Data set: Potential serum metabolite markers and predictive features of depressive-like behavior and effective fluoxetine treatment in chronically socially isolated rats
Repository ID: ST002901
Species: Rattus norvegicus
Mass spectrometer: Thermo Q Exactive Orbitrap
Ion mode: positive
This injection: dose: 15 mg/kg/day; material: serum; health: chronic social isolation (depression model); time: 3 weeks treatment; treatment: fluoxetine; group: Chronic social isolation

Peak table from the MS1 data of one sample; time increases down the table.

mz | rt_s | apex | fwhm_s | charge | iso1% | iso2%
399.3569 | 470 | 2.8e5 | 16 | - | - | -
171.1487 | 470 | 2.0e5 | 70 | - | - | -
88.1117 | 470 | 1.2e5 | 59 | - | - | -
141.9579 | 470 | 9.7e4 | 26 | - | - | -
256.2990 | 470 | 9.5e4 | 80 | - | - | -
168.1227 | 470 | 5.5e4 | 59 | - | - | -
218.1524 | 474 | 9.7e5 | 13 | - | - | -
154.9898 | 474 | 5.7e5 | 53 | - | - | -
263.0948 | 474 | 4.2e5 | 16 | - | - | -
366.3354 | 474 | 4.2e5 | 46 | 1 | 31 | -
361.2722 | 474 | 3.7e5 | 16 | - | - | -
100.1110 | 474 | 3.3e5 | 10 | - | - | -
143.1175 | 474 | 3.1e5 | 13 | - | - | -
139.9875 | 474 | 2.9e5 | 30 | - | - | -
130.5330 | 474 | 1.7e5 | 79 | - | - | -
196.0162 | 474 | 1.6e5 | 37 | - | - | -
368.3511 | 474 | 1.4e5 | 56 | - | - | -
162.1120 | 474 | 1.0e5 | 23 | - | - | -
141.9829 | 474 | 1.0e5 | 37 | - | - | -
186.9803 | 474 | 8.5e4 | 23 | - | - | -
169.9768 | 474 | 8.0e4 | 26 | - | - | -
156.0717 | 474 | 7.9e4 | 43 | - | - | -
60.0806 | 474 | 5.8e4 | 30 | - | - | -
341.3037 | 477 | 1.2e6 | 17 | - | - | -
159.0647 | 477 | 1.0e6 | 13 | - | - | -
528.3071 | 477 | 8.1e5 | 13 | 1 | 29 | -
530.3228 | 477 | 7.0e5 | 17 | - | - | -
138.9949 | 477 | 5.3e5 | 53 | - | - | -
126.0546 | 477 | 3.7e5 | 26 | - | - | -
101.0707 | 477 | 3.4e5 | 96 | - | - | -
159.1123 | 477 | 3.1e5 | 10 | - | - | -
337.2728 | 477 | 2.5e5 | 17 | - | - | -
180.0214 | 477 | 2.4e5 | 60 | - | - | -
566.4347 | 477 | 2.3e5 | 13 | - | - | -
339.2881 | 477 | 2.0e5 | 23 | - | - | -
240.2310 | 477 | 1.9e5 | 20 | - | - | -
566.4596 | 477 | 1.2e5 | 13 | - | - | -
83.0809 | 477 | 9.7e4 | 36 | - | - | -
112.0176 | 477 | 7.2e4 | 23 | - | - | -
145.9850 | 477 | 5.2e4 | 20 | - | - | -
152.9944 | 477 | 5.1e4 | 26 | - | - | -
67.0291 | 477 | 5.0e4 | 70 | - | - | -
97.9682 | 477 | 4.3e4 | 16 | - | - | -
137.9981 | 477 | 4.1e4 | 59 | - | - | -
638.3277 | 480 | 8.6e5 | 13 | 1 | 34 | -
603.2909 | 480 | 8.3e5 | 10 | - | - | -
343.2943 | 480 | 7.7e5 | 13 | 1 | 18 | -
621.3009 | 480 | 6.0e5 | 13 | - | - | -
267.1695 | 480 | 3.8e5 | 17 | - | - | -
506.3230 | 480 | 3.8e5 | 17 | - | - | -
186.0580 | 480 | 3.2e5 | 20 | - | - | -
508.3385 | 480 | 2.4e5 | 20 | - | - | -
83.0517 | 480 | 2.4e5 | 37 | - | - | -
129.1383 | 480 | 2.2e5 | 20 | - | - | -
196.0965 | 480 | 2.1e5 | 17 | - | - | -
157.1332 | 480 | 2.1e5 | 13 | - | - | -
160.1275 | 480 | 1.8e5 | 17 | - | - | -
83.0693 | 480 | 1.5e5 | 33 | - | - | -
89.5064 | 480 | 1.4e5 | 56 | - | - | -
82.0415 | 480 | 7.3e4 | 30 | - | - | -
391.2829 | 480 | 5.9e4 | 70 | - | - | -
139.0863 | 480 | 4.9e4 | 43 | - | - | -
124.0873 | 480 | 4.0e4 | 56 | - | - | -
338.0857 | 484 | 1.6e6 | 17 | - | - | -
601.3322 | 484 | 1.4e6 | 13 | 1 | 33 | -
146.1172 | 484 | 1.3e6 | 17 | - | - | -
468.3070 | 484 | 1.2e6 | 13 | 1 | 22 | -
74.0963 | 484 | 8.9e5 | 13 | - | - | -
313.2724 | 484 | 7.4e5 | 17 | - | - | -
452.2756 | 484 | 4.9e5 | 13 | - | - | -
618.3592 | 484 | 3.6e5 | 13 | - | - | -
162.0546 | 484 | 1.2e5 | 17 | - | - | -
262.1642 | 484 | 1.2e5 | 17 | - | - | -
140.0103 | 484 | 9.0e4 | 23 | - | - | -
79.0415 | 484 | 6.5e4 | 80 | - | - | -
133.0622 | 484 | 4.5e4 | 40 | - | - | -
60.0445 | 487 | 1.6e6 | 17 | - | - | -
174.1256 | 487 | 5.1e5 | 10 | - | - | -
197.0004 | 487 | 2.9e5 | 53 | - | - | -
155.1174 | 487 | 2.5e5 | 10 | - | - | -
181.0140 | 487 | 1.5e5 | 70 | - | - | -
181.9878 | 487 | 1.5e5 | 66 | - | - | -
180.9892 | 487 | 1.0e5 | 56 | - | - | -
162.0757 | 487 | 8.7e4 | 50 | - | - | -
157.0055 | 487 | 8.1e4 | 17 | - | - | -
85.0839 | 487 | 8.0e4 | 126 | - | - | -
104.0703 | 490 | 3.4e5 | 47 | - | - | -
224.0111 | 490 | 3.1e5 | 66 | - | - | -
150.0579 | 490 | 2.8e5 | 14 | - | - | -
111.0200 | 490 | 9.2e4 | 53 | - | - | -
85.0604 | 490 | 8.4e4 | 106 | - | - | -
226.0113 | 490 | 7.5e4 | 43 | - | - | -
225.0863 | 490 | 6.7e4 | 17 | - | - | -
792.5874 | 494 | 8.2e5 | 14 | - | - | -
141.1018 | 494 | 9.7e4 | 17 | - | - | -
822.5616 | 497 | 1.2e6 | 13 | 1 | 51 | -
852.6069 | 497 | 3.9e5 | 13 | - | - | -
824.5765 | 501 | 1.2e6 | 23 | 1 | 47 | -
800.6125 | 501 | 1.2e6 | 10 | - | - | -
129.1039 | 501 | 8.3e5 | 20 | - | - | -
815.6295 | 501 | 6.1e5 | 10 | 1 | 38 | -
770.5627 | 501 | 4.4e5 | 13 | - | - | -
103.0534 | 501 | 1.6e5 | 10 | - | - | -
84.2829 | 504 | 1.3e6 | 17 | - | - | -
207.1122 | 504 | 1.2e6 | 17 | - | - | -
184.0726 | 504 | 4.2e5 | 20 | - | - | -
184.0645 | 504 | 2.0e5 | 17 | - | - | -
706.5357 | 507 | 1.7e6 | 10 | 1 | 60 | -
748.5805 | 507 | 1.6e6 | 13 | 1 | 45 | -
522.2807 | 507 | 1.4e6 | 13 | 1 | 37 | -
744.5872 | 507 | 1.2e6 | 13 | - | - | -
718.5718 | 507 | 6.7e5 | 13 | - | - | -
524.2968 | 507 | 6.5e5 | 10 | - | - | -
140.0793 | 507 | 4.3e5 | 10 | - | - | -
526.3122 | 507 | 3.5e5 | 16 | - | - | -
110.5214 | 507 | 1.9e5 | 13 | - | - | -
83.0522 | 507 | 1.5e5 | 86 | - | - | -
191.0843 | 510 | 1.3e6 | 13 | - | - | -
842.5861 | 510 | 9.0e5 | 19 | 1 | 57 | -
838.5559 | 510 | 6.6e5 | 16 | 1 | 44 | -
102.0911 | 510 | 4.8e5 | 39 | - | - | -
796.5448 | 510 | 2.4e5 | 16 | - | - | -
858.5815 | 514 | 1.3e6 | 19 | 1 | 65 | 21
814.5559 | 514 | 1.3e6 | 16 | 1 | 47 | -
85.0282 | 514 | 1.1e6 | 10 | - | - | -
144.1016 | 514 | 9.5e5 | 19 | - | - | -
840.5704 | 514 | 5.4e5 | 19 | - | - | -
790.5563 | 514 | 3.5e5 | 10 | - | - | -
145.0491 | 514 | 2.8e5 | 23 | - | - | -
176.1277 | 514 | 1.4e5 | 16 | - | - | -
86.0989 | 517 | 1.3e6 | 13 | - | - | -
120.0440 | 517 | 1.1e6 | 19 | - | - | -
148.1327 | 517 | 8.3e5 | 16 | - | - | -
856.5656 | 517 | 8.0e5 | 16 | 1 | 65 | -
828.5344 | 517 | 6.7e5 | 13 | - | - | -
87.0931 | 517 | 5.6e5 | 9 | - | - | -
854.5499 | 517 | 5.5e5 | 16 | 1 | 84 | -
882.5798 | 517 | 3.7e5 | 13 | - | - | -
273.0523 | 517 | 3.6e5 | 13 | - | - | -
870.5431 | 517 | 3.4e5 | 16 | - | - | -
126.0547 | 517 | 1.4e5 | 16 | - | - | -
76.0392 | 517 | 9.9e4 | 23 | - | - | -
143.1175 | 520 | 7.6e5 | 26 | - | - | -
874.5759 | 520 | 6.2e5 | 13 | 1 | 56 | -
70.0650 | 520 | 3.9e5 | 16 | - | - | -
342.3353 | 520 | 1.9e5 | 29 | - | - | -
122.0961 | 520 | 1.4e5 | 23 | - | - | -
250.0789 | 523 | 1.3e6 | 10 | - | - | -
60.0445 | 523 | 1.2e6 | 16 | - | - | -
125.0149 | 523 | 6.0e5 | 29 | - | - | -
207.0564 | 523 | 5.4e5 | 53 | - | - | -
74.0962 | 523 | 5.0e5 | 26 | - | - | -
166.0413 | 523 | 4.1e5 | 33 | - | - | -
846.5445 | 523 | 3.6e5 | 16 | - | - | -
69.0446 | 523 | 3.4e5 | 10 | - | - | -
220.0878 | 523 | 2.3e5 | 43 | - | - | -
127.0121 | 523 | 2.0e5 | 20 | - | - | -
209.0535 | 523 | 1.9e5 | 62 | - | - | -
130.1587 | 523 | 1.8e5 | 29 | - | - | -
674.4358 | 523 | 1.7e5 | 13 | - | - | -
88.0754 | 523 | 1.7e5 | 33 | - | - | -
102.1275 | 523 | 1.4e5 | 29 | - | - | -
195.1222 | 523 | 1.2e5 | 29 | - | - | -
366.3351 | 523 | 7.9e4 | 33 | - | - | -
807.6318 | 527 | 1.4e6 | 13 | 1 | 55 | -
82.0650 | 530 | 9.9e5 | 13 | - | - | -
173.1281 | 530 | 9.3e5 | 13 | - | - | -
80.0493 | 530 | 8.6e5 | 13 | - | - | -
132.0920 | 530 | 6.8e5 | 19 | - | - | -
827.6964 | 530 | 4.0e5 | 17 | - | - | -
841.7111 | 530 | 2.0e5 | 20 | - | - | -
114.0909 | 530 | 1.7e5 | 29 | - | - | -
79.0414 | 530 | 1.4e5 | 33 | - | - | -
759.6339 | 533 | 1.3e6 | 13 | 1 | 48 | -
783.6345 | 533 | 1.3e6 | 13 | 1 | 55 | -
60.0445 | 533 | 1.1e6 | 33 | - | - | -
829.7116 | 533 | 3.1e5 | 17 | 1 | 28 | -
171.1487 | 533 | 2.0e5 | 65 | - | - | -
179.0617 | 533 | 1.9e5 | 53 | - | - | -
650.4368 | 533 | 1.6e5 | 13 | - | - | -
123.0549 | 537 | 1.5e6 | 13 | - | - | -
717.5875 | 537 | 1.1e6 | 13 | - | - | -
225.0863 | 537 | 8.5e4 | 29 | - | - | -
67.0416 | 540 | 3.7e5 | 218 | - | - | -
83.0568 | 543 | 6.4e5 | 23 | - | - | -
223.1071 | 543 | 5.5e5 | 10 | - | - | -
124.9991 | 543 | 2.8e5 | 20 | - | - | -
140.0103 | 543 | 2.3e5 | 23 | - | - | -
98.9839 | 543 | 1.9e5 | 23 | - | - | -
83.0688 | 543 | 1.6e5 | 40 | - | - | -
536.3701 | 546 | 1.3e6 | 13 | - | - | -
131.0907 | 546 | 8.7e5 | 13 | - | - | -
83.0569 | 546 | 7.4e5 | 17 | - | - | -
60.4799 | 546 | 3.9e5 | 17 | - | - | -
85.0840 | 546 | 1.2e5 | 23 | - | - | -
520.2977 | 550 | 1.2e6 | 13 | - | - | -
542.3233 | 550 | 1.1e6 | 17 | 1 | 27 | -
83.0666 | 550 | 1.1e5 | 72 | - | - | -
71.0723 | 550 | 1.1e5 | 20 | - | - | -
124.9945 | 550 | 1.0e5 | 13 | - | - | -
124.0830 | 553 | 1.6e6 | 17 | - | - | -
130.0841 | 553 | 9.3e5 | 27 | - | - | -
102.0547 | 553 | 8.2e5 | 17 | - | - | -
478.3279 | 553 | 7.5e5 | 17 | - | - | -
124.3338 | 553 | 4.9e5 | 17 | - | - | -
103.0863 | 553 | 4.0e5 | 13 | - | - | -
71.0711 | 553 | 2.3e5 | 20 | - | - | -
104.1027 | 553 | 1.7e5 | 23 | - | - | -
155.0683 | 556 | 7.0e5 | 10 | - | - | -
109.0630 | 556 | 6.8e5 | 13 | - | - | -
588.3620 | 556 | 1.9e5 | 13 | - | - | -
143.0812 | 556 | 1.2e5 | 13 | - | - | -
72.0806 | 560 | 9.5e5 | 13 | - | - | -
584.3329 | 560 | 6.6e5 | 16 | 1 | 30 | -
538.4212 | 560 | 5.1e5 | 13 | - | - | -
480.3072 | 560 | 5.1e5 | 13 | - | - | -
189.1228 | 560 | 4.6e5 | 10 | - | - | -
586.3481 | 560 | 4.0e5 | 13 | - | - | -
120.0553 | 560 | 1.8e5 | 145 | - | - | -
342.3356 | 560 | 1.5e5 | 23 | - | - | -
506.3590 | 563 | 1.5e6 | 20 | - | - | -
146.1171 | 563 | 9.4e5 | 16 | - | - | -
204.1224 | 563 | 8.6e5 | 16 | - | - | -
86.0961 | 563 | 7.1e5 | 49 | - | - | -
202.1180 | 563 | 3.7e5 | 13 | - | - | -
195.1234 | 563 | 3.2e5 | 10 | - | - | -
788.6676 | 563 | 8.0e4 | 19 | - | - | -
141.1130 | 566 | 1.5e6 | 13 | - | - | -
512.3330 | 566 | 1.1e6 | 16 | 1 | 33 | -
83.0631 | 566 | 1.0e6 | 13 | - | - | -
120.1015 | 566 | 9.3e5 | 13 | - | - | -
60.0445 | 566 | 8.3e5 | 29 | - | - | -
380.2545 | 566 | 6.1e5 | 33 | 1 | 22 | -
111.0549 | 566 | 4.4e5 | 13 | - | - | -
129.1019 | 566 | 3.6e5 | 20 | - | - | -
245.1488 | 566 | 3.4e5 | 23 | - | - | -
382.2704 | 566 | 2.7e5 | 26 | - | - | -
83.0648 | 566 | 2.6e5 | 19 | - | - | -
328.1378 | 566 | 2.5e5 | 29 | - | - | -
279.1330 | 566 | 2.5e5 | 23 | - | - | -
218.1380 | 566 | 2.3e5 | 23 | - | - | -
130.1587 | 566 | 2.2e5 | 26 | - | - | -
88.0755 | 566 | 2.1e5 | 39 | - | - | -
558.3164 | 566 | 1.5e5 | 19 | - | - | -
574.3125 | 566 | 9.5e4 | 19 | - | - | -
168.0649 | 570 | 1.3e6 | 13 | - | - | -
102.0910 | 570 | 6.0e5 | 13 | - | - | -
144.0649 | 570 | 4.9e5 | 16 | - | - | -
102.1275 | 570 | 1.3e5 | 36 | - | - | -
378.2388 | 570 | 1.1e5 | 32 | - | - | -
120.0805 | 573 | 6.1e5 | 42 | - | - | -
60.0806 | 573 | 3.3e5 | 10 | - | - | -
221.0913 | 573 | 3.2e5 | 13 | - | - | -
443.2599 | 573 | 3.2e5 | 13 | - | - | -
142.0858 | 573 | 2.8e5 | 19 | - | - | -
83.0644 | 573 | 2.8e5 | 29 | - | - | -
88.0502 | 573 | 2.4e5 | 13 | - | - | -
61.0397 | 576 | 1.6e6 | 29 | - | - | -
118.0916 | 576 | 1.5e6 | 10 | - | - | -
123.0962 | 576 | 1.3e6 | 10 | - | - | -
80.0492 | 576 | 1.1e6 | 13 | - | - | -
213.9821 | 576 | 9.8e5 | 16 | - | - | -
180.0860 | 576 | 9.2e5 | 19 | - | - | -
172.9558 | 576 | 8.1e5 | 19 | - | - | -
378.1590 | 576 | 7.0e5 | 16 | - | - | -
249.0077 | 576 | 6.4e5 | 13 | - | - | -
105.0420 | 576 | 4.5e5 | 48 | - | - | -
576.3277 | 576 | 4.1e5 | 16 | 1 | 38 | -
85.0281 | 576 | 3.8e5 | 16 | - | - | -
145.0489 | 576 | 3.1e5 | 19 | - | - | -
810.5965 | 576 | 3.0e5 | 26 | 1 | 40 | 27
359.1025 | 576 | 2.7e5 | 13 | - | - | -
357.1054 | 576 | 2.6e5 | 13 | - | - | -
786.5970 | 576 | 2.4e5 | 26 | 1 | 55 | -
127.0385 | 576 | 1.6e5 | 23 | - | - | -
125.1063 | 576 | 1.2e5 | 16 | - | - | -
516.1152 | 576 | 1.1e5 | 13 | - | - | -
760.5799 | 576 | 1.1e5 | 16 | - | - | -
784.5781 | 576 | 1.0e5 | 19 | - | - | -
97.0282 | 576 | 9.0e4 | 13 | - | - | -
118.0817 | 579 | 1.6e6 | 10 | - | - | -
276.1431 | 579 | 9.4e5 | 23 | - | - | -
76.0755 | 579 | 7.7e5 | 16 | - | - | -
64.0158 | 579 | 7.3e5 | 32 | - | - | -
592.3222 | 579 | 3.5e5 | 10 | - | - | -
203.0519 | 579 | 2.8e5 | 16 | - | - | -
114.0910 | 579 | 2.6e5 | 32 | - | - | -
758.5650 | 579 | 2.4e5 | 29 | 1 | 57 | -
133.0605 | 579 | 1.8e5 | 23 | - | - | -
782.5654 | 579 | 1.3e5 | 29 | - | - | -
223.9875 | 579 | 1.3e5 | 29 | - | - | -
83.0805 | 579 | 5.9e4 | 29 | - | - | -
67.0290 | 579 | 5.2e4 | 32 | - | - | -
119.0158 | 582 | 1.6e6 | 10 | - | - | -
136.0424 | 582 | 1.2e6 | 10 | - | - | -
126.0659 | 582 | 3.9e5 | 10 | - | - | -
112.1118 | 582 | 3.0e5 | 10 | - | - | -
180.1003 | 582 | 1.2e5 | 32 | - | - | -
98.0956 | 585 | 6.8e5 | 13 | - | - | -
150.1120 | 585 | 6.5e5 | 16 | - | - | -
140.1066 | 585 | 3.9e5 | 13 | - | - | -
413.1362 | 585 | 3.0e5 | 16 | - | - | -
128.1065 | 589 | 8.4e4 | 13 | - | - | -
245.1599 | 592 | 3.0e5 | 16 | - | - | -
64.0158 | 595 | 6.0e5 | 35 | - | - | -
872.0732 | 595 | 3.8e5 | 19 | - | - | -
445.0535 | 595 | 1.2e5 | 13 | - | - | -
552.0579 | 598 | 1.2e6 | 16 | - | - | -
84.0805 | 598 | 1.1e6 | 29 | - | - | -
553.0567 | 598 | 8.4e5 | 16 | - | - | -
551.0604 | 598 | 7.5e5 | 16 | - | - | -
554.0558 | 598 | 6.0e5 | 19 | - | - | -
88.0634 | 598 | 4.8e5 | 16 | - | - | -
873.0718 | 598 | 3.8e5 | 16 | 1 | 78 | 107
71.0369 | 598 | 3.5e5 | 13 | - | - | -
550.0606 | 598 | 3.2e5 | 19 | - | - | -
230.0457 | 598 | 2.1e5 | 10 | - | - | -
339.0464 | 598 | 1.4e5 | 13 | - | - | -
707.0735 | 602 | 1.6e6 | 16 | - | - | -
121.0642 | 602 | 1.6e6 | 13 | - | - | -
91.0540 | 602 | 9.6e5 | 13 | - | - | -
118.0956 | 602 | 8.1e5 | 9 | - | - | -
118.1206 | 602 | 7.0e5 | 16 | - | - | -
555.0529 | 602 | 7.0e5 | 16 | 1 | 37 | -
181.0369 | 602 | 6.9e5 | 16 | - | - | -
285.0459 | 602 | 6.9e5 | 19 | - | - | -
446.0518 | 602 | 6.1e5 | 19 | - | - | -
164.0700 | 602 | 5.9e5 | 16 | - | - | -
287.0428 | 602 | 5.6e5 | 16 | - | - | -
391.0520 | 602 | 5.5e5 | 16 | - | - | -
393.0492 | 602 | 5.3e5 | 16 | - | - | -
499.0535 | 602 | 3.9e5 | 16 | - | - | -
607.0551 | 602 | 3.7e5 | 16 | - | - | -
442.0572 | 602 | 3.7e5 | 10 | - | - | -
79.2282 | 602 | 3.3e5 | 16 | - | - | -
105.0898 | 602 | 3.3e5 | 13 | - | - | -
605.0575 | 602 | 3.1e5 | 16 | - | - | -
166.0851 | 602 | 2.9e5 | 16 | - | - | -
819.0677 | 602 | 2.5e5 | 13 | - | - | -
79.4502 | 602 | 2.1e5 | 16 | - | - | -
450.0460 | 602 | 1.5e5 | 16 | - | - | -
73.0340 | 602 | 1.2e5 | 13 | - | - | -
110.0596 | 602 | 1.2e5 | 35 | - | - | -
180.0861 | 605 | 1.4e6 | 16 | - | - | -
236.1617 | 605 | 1.3e6 | 13 | - | - | -
127.0754 | 605 | 1.2e6 | 13 | - | - | -
74.0962 | 605 | 9.3e5 | 13 | - | - | -
156.0739 | 605 | 8.8e5 | 9 | - | - | -
182.0894 | 605 | 7.1e5 | 19 | - | - | -
91.9501 | 605 | 5.9e5 | 13 | - | - | -
95.0489 | 605 | 5.7e5 | 9 | - | - | -
275.1955 | 605 | 5.4e5 | 13 | - | - | -
67.0416 | 605 | 4.2e5 | 81 | - | - | -
144.0798 | 605 | 4.1e5 | 29 | - | - | -
83.0517 | 605 | 1.1e5 | 39 | - | - | -
273.1199 | 608 | 4.1e5 | 13 | - | - | -
295.1277 | 608 | 3.6e5 | 13 | - | - | -
367.1484 | 608 | 1.4e5 | 45 | - | - | -
71.0722 | 608 | 7.6e4 | 29 | - | - | -
172.9557 | 611 | 5.2e5 | 13 | - | - | -
380.2545 | 611 | 2.3e5 | 19 | - | - | -
121.0806 | 614 | 1.5e6 | 10 | - | - | -
257.0208 | 614 | 7.8e5 | 10 | - | - | -
110.0199 | 614 | 7.2e5 | 19 | - | - | -
154.9896 | 614 | 5.7e5 | 32 | - | - | -
215.9946 | 614 | 4.7e5 | 10 | - | - | -
79.0289 | 614 | 4.2e5 | 176 | - | - | -
497.3416 | 614 | 2.5e5 | 23 | - | - | -
245.1599 | 614 | 2.2e5 | 13 | - | - | -
98.0598 | 614 | 1.9e5 | 10 | - | - | -
525.3721 | 614 | 1.7e5 | 20 | - | - | -
168.0648 | 614 | 1.4e5 | 13 | - | - | -
810.5952 | 614 | 1.4e5 | 20 | - | - | -
521.3414 | 614 | 1.1e5 | 23 | - | - | -
248.9890 | 614 | 1.1e5 | 13 | - | - | -
196.0163 | 614 | 1.0e5 | 20 | - | - | -
61.0397 | 617 | 1.3e6 | 33 | - | - | -
84.9110 | 617 | 1.2e6 | 10 | - | - | -
158.0807 | 617 | 4.2e5 | 16 | - | - | -
203.1496 | 617 | 3.2e5 | 16 | - | - | -
68.0494 | 617 | 2.9e5 | 13 | - | - | -
105.1101 | 617 | 2.0e5 | 23 | - | - | -
522.3532 | 617 | 1.8e5 | 23 | - | - | -
80.0493 | 617 | 1.7e5 | 20 | - | - | -
312.1097 | 617 | 1.4e5 | 13 | - | - | -
816.6989 | 617 | 8.2e4 | 20 | - | - | -
148.0963 | 621 | 5.0e5 | 13 | - | - | -
456.1848 | 621 | 4.4e5 | 26 | - | - | -
544.3380 | 621 | 2.8e5 | 26 | - | - | -
230.1492 | 621 | 1.4e5 | 13 | - | - | -
84.0441 | 621 | 1.2e5 | 26 | - | - | -
178.0857 | 624 | 1.2e6 | 13 | - | - | -
245.1487 | 624 | 7.8e5 | 13 | - | - | -
138.9949 | 624 | 6.7e5 | 23 | - | - | -
132.0652 | 624 | 6.4e5 | 10 | - | - | -
197.0002 | 624 | 5.7e5 | 23 | - | - | -
212.0945 | 624 | 2.0e5 | 16 | - | - | -
224.0109 | 624 | 1.9e5 | 26 | - | - | -
223.9876 | 624 | 1.9e5 | 23 | - | - | -
758.5658 | 624 | 1.7e5 | 23 | - | - | -
